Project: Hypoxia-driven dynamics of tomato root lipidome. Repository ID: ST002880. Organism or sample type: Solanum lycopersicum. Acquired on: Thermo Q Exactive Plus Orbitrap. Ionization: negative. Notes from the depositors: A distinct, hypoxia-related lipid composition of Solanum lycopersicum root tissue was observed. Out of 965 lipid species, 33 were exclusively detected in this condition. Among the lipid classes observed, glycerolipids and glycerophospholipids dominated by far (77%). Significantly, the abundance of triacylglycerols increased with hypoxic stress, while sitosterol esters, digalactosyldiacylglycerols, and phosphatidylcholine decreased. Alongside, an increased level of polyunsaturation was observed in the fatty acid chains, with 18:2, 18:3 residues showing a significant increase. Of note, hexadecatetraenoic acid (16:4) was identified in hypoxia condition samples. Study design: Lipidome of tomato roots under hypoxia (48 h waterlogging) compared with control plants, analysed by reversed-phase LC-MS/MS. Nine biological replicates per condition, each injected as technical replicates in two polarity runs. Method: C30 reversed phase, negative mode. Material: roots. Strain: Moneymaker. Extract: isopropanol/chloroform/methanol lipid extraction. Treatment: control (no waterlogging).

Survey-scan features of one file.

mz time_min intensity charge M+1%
369.2186 30.05 1.1e7 - -
209.8494 30.05 6.2e5 - -
339.2331 30.21 5.0e6 - -
370.2221 30.21 2.7e6 - -
195.8104 30.56 4.6e6 - -
197.8074 30.59 5.8e6 - -
199.8044 30.59 2.9e6 - -
201.8015 30.62 6.1e5 - -
415.2242 30.64 8.3e5 - -
383.2595 30.67 1.1e6 - -
179.8397 30.70 6.0e5 - -
113.9876 30.83 8.0e5 - -
340.2365 30.99 1.3e6 - -
273.8275 30.99 5.8e5 - -
113.9876 31.24 8.8e5 - -
299.9193 31.24 6.5e5 - -
113.9876 31.86 8.7e5 - -
113.9876 32.10 9.7e5 - -
226.9782 32.15 3.2e6 - -
113.9876 32.26 1.0e6 - -
115.9194 32.32 1.8e6 - -
115.9194 32.42 1.7e6 - -
113.9876 32.91 1.0e6 - -
115.9194 33.02 1.5e6 - -
113.9876 33.10 9.8e5 - -
115.9194 33.21 1.6e6 - -
158.9745 33.23 1.5e6 - -
113.9876 33.23 9.5e5 - -
113.9876 33.56 9.7e5 - -
113.9876 33.72 1.0e6 - -
113.9876 33.94 1.0e6 - -
115.9194 34.07 1.5e6 - -
158.9745 34.13 1.5e6 - -
113.9876 34.13 1.0e6 - -
115.9194 34.37 1.5e6 - -
115.9194 34.72 1.4e6 - -
113.9876 34.83 1.0e6 - -
113.9876 35.13 1.0e6 - -
115.9194 35.18 1.4e6 - -
115.9194 35.42 1.4e6 - -
113.9876 35.59 1.0e6 - -
115.9194 35.91 1.4e6 - -
115.9194 35.99 1.4e6 - -
113.9876 36.02 1.0e6 - -
113.9876 36.13 1.0e6 - -
115.9194 36.18 1.4e6 - -
115.9194 36.32 1.4e6 - -
158.9745 36.37 1.5e6 - -
115.9194 36.51 1.5e6 - -
115.9194 36.61 1.3e6 - -
113.9876 36.72 1.0e6 - -
115.9194 36.94 1.3e6 - -
158.9745 37.10 1.4e6 - -
437.2060 37.10 1.1e6 - -
113.9876 37.13 1.0e6 - -
113.9876 37.59 1.0e6 - -
113.9876 37.70 9.7e5 - -
115.9194 37.78 1.4e6 - -
158.9745 38.02 1.4e6 - -
113.9876 38.05 1.0e6 - -
112.9842 38.29 4.5e7 1 2
551.1991 38.34 2.3e6 1 30
231.9315 38.34 1.5e6 - -
112.9843 38.37 4.8e7 1 2
235.9259 38.37 8.3e5 - -
180.9723 38.40 2.4e6 - -
236.9301 38.40 9.8e5 - -
316.9481 38.40 9.6e5 - -
233.9305 38.40 6.7e5 - -
234.9293 38.40 6.4e5 - -
132.9223 38.45 8.2e6 - -
117.9350 38.45 2.0e6 - -
113.9249 38.45 1.3e6 - -
117.9274 38.48 3.0e6 1 8
160.9174 38.48 1.3e6 - -
228.9056 38.48 6.6e5 - -
100.9322 38.51 7.3e6 - -
117.9350 38.51 2.0e6 - -
114.9328 38.51 1.3e6 - -
224.8799 38.51 8.0e5 - -
274.8960 38.51 7.2e5 - -
188.8871 38.51 5.8e5 - -
132.9223 38.53 9.9e6 - -
222.8779 38.53 2.0e6 - -
113.9249 38.53 1.6e6 - -
220.8771 38.53 1.3e6 - -
219.8783 38.53 1.3e6 - -
216.8792 38.53 1.2e6 - -
165.9781 38.53 1.1e6 1 10
259.9008 38.53 9.9e5 1 5
336.8558 38.53 9.9e5 1 12
142.9279 38.53 9.7e5 - -
117.9178 38.53 8.8e5 - -
221.8785 38.53 8.2e5 - -
134.8935 38.53 7.9e5 - -
190.8877 38.53 7.7e5 - -
218.8775 38.53 7.1e5 - -
334.8549 38.53 6.6e5 - -
333.8561 38.53 6.4e5 - -
330.8571 38.53 5.9e5 1 7
149.9358 38.61 1.8e6 - -
117.9274 38.64 2.1e6 - -
146.9222 38.64 6.5e5 - -
216.8534 38.66 9.6e5 - -
116.9197 38.75 2.5e6 - -
134.8937 38.80 7.1e5 - -
132.9223 38.91 6.5e6 - -
116.9197 38.91 2.4e6 - -
134.8935 39.04 6.2e5 - -
117.9178 39.04 6.1e5 - -
132.9223 39.20 6.8e6 - -
117.9178 39.22 6.6e5 - -
149.9358 39.43 1.9e6 - -
100.9322 39.59 5.4e6 - -
146.9222 39.62 8.2e5 - -
134.8935 39.62 6.1e5 - -
113.9250 39.74 1.3e6 - -
132.9223 39.79 7.9e6 - -
117.9350 39.82 1.1e6 - -
142.9279 39.82 8.5e5 - -
134.8935 39.90 1.4e6 - -
100.9322 39.92 5.6e6 - -
113.9250 39.92 1.2e6 - -
100.9322 40.13 5.8e6 - -
134.8935 40.18 8.3e5 - -
146.9222 40.23 5.9e5 - -
117.9178 40.40 7.4e5 - -
116.9198 40.42 2.8e6 - -
146.9222 40.42 6.4e5 - -
149.9359 40.45 1.6e6 - -
142.9279 40.48 8.8e5 - -
100.9322 40.50 5.6e6 - -
134.8938 40.50 7.8e5 - -
113.9250 40.65 1.2e6 - -
146.9221 40.69 5.8e5 - -
100.9322 40.86 5.4e6 - -
